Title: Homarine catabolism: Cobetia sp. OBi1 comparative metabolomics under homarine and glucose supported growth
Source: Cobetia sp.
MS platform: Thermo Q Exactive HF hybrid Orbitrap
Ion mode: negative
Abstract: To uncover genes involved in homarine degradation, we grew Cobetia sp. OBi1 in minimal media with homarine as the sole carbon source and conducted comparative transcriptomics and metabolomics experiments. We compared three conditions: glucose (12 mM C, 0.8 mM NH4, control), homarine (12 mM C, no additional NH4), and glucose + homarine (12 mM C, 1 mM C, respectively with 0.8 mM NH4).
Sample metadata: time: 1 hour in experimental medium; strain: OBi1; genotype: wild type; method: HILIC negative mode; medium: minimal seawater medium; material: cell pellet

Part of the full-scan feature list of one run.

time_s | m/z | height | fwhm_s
648 | 249.061 | 1.3e5 | 11
648 | 613.129 | 7.7e4 | 13
649 | 61.017 | 1.8e5 | 8
649 | 214.081 | 1.6e5 | 29
649 | 146.058 | 1.6e5 | 8
650 | 105.018 | 2.5e5 | 19
650 | 433.099 | 7.2e4 | 5
651 | 167.043 | 2.3e5 | 12
651 | 76.987 | 9.5e4 | 8
651 | 171.138 | 5.9e4 | 9
651 | 110.043 | 5.2e4 | 12
651 | 177.040 | 5.0e4 | 20
651 | 249.970 | 4.8e4 | 23
652 | 72.992 | 1.2e5 | 47
652 | 243.027 | 8.8e4 | 12
652 | 66.008 | 6.1e4 | 6
652 | 134.893 | 4.6e4 | 10
652 | 101.034 | 3.9e4 | 9
653 | 140.985 | 1.2e5 | 77
653 | 139.937 | 6.6e4 | 21
654 | 435.123 | 1.4e5 | 11
654 | 455.122 | 5.8e4 | 5
654 | 239.140 | 4.7e4 | 19
654 | 144.056 | 2.9e4 | 7
655 | 377.002 | 5.1e4 | 6
655 | 212.017 | 4.3e4 | 10
655 | 172.006 | 4.3e4 | 4
655 | 84.027 | 3.5e4 | 9
656 | 131.034 | 1.6e5 | 15
656 | 225.061 | 1.6e5 | 20
656 | 193.035 | 1.1e5 | 10
656 | 313.113 | 9.4e4 | 5
656 | 519.015 | 6.8e4 | 5
656 | 284.268 | 6.6e4 | 18
656 | 218.067 | 4.7e4 | 10
656 | 159.029 | 4.2e4 | 27
656 | 94.740 | 3.5e4 | 24
657 | 447.121 | 5.4e4 | 10
657 | 298.114 | 4.9e4 | 8
657 | 293.176 | 4.8e4 | 29
657 | 61.010 | 4.4e4 | 10
657 | 170.996 | 2.9e4 | 15
658 | 325.113 | 1.6e5 | 8
658 | 367.105 | 1.1e5 | 8
658 | 129.055 | 7.2e4 | 21
658 | 74.992 | 7.0e4 | 11
658 | 211.082 | 3.9e4 | 14
658 | 99.969 | 3.7e4 | 6
658 | 125.023 | 8.2e4 | 11
658 | 227.038 | 5.5e4 | 6
658 | 212.834 | 4.0e4 | 14
659 | 77.968 | 9.8e4 | 56
659 | 361.007 | 8.8e4 | 11
659 | 239.065 | 8.2e4 | 14
659 | 157.024 | 5.5e4 | 5
659 | 153.016 | 4.1e4 | 14
660 | 213.016 | 1.8e5 | 15
660 | 119.034 | 1.2e5 | 5
660 | 429.505 | 4.2e4 | 12
661 | 158.058 | 2.7e5 | 11
661 | 315.131 | 1.4e5 | 9
661 | 346.056 | 1.0e5 | 17
661 | 415.103 | 5.7e4 | 7
661 | 239.022 | 4.7e4 | 13
661 | 102.027 | 4.6e4 | 17
661 | 99.044 | 4.2e4 | 17
661 | 353.087 | 3.5e4 | 7
661 | 220.057 | 3.4e4 | 15
661 | 156.553 | 3.4e4 | 6
662 | 148.990 | 6.7e4 | 9
662 | 139.050 | 5.1e4 | 17
662 | 333.024 | 4.9e4 | 12
662 | 298.990 | 4.6e4 | 16
662 | 72.016 | 3.8e4 | 15
662 | 359.108 | 3.5e4 | 10
663 | 154.061 | 1.3e5 | 24
663 | 93.045 | 8.3e4 | 14
663 | 162.048 | 5.9e4 | 24
663 | 241.044 | 5.4e4 | 16
663 | 206.049 | 4.6e4 | 10
663 | 103.002 | 3.4e4 | 11
663 | 141.019 | 3.0e4 | 7
664 | 179.043 | 1.5e5 | 15
664 | 157.097 | 5.4e4 | 12
664 | 123.008 | 4.3e4 | 9
664 | 325.184 | 3.7e4 | 21
665 | 155.058 | 2.5e5 | 25
665 | 409.004 | 8.1e4 | 14
665 | 351.041 | 6.2e4 | 16
665 | 118.979 | 6.0e4 | 17
665 | 429.489 | 3.6e4 | 9
665 | 110.023 | 3.6e4 | 21
665 | 169.097 | 3.5e4 | 17
666 | 145.051 | 2.7e5 | 13
666 | 96.984 | 2.5e5 | 151
666 | 130.040 | 1.9e5 | 3
666 | 118.040 | 1.5e5 | 10
666 | 122.035 | 1.4e5 | 5
666 | 186.078 | 1.0e5 | 6
666 | 353.009 | 6.8e4 | 10
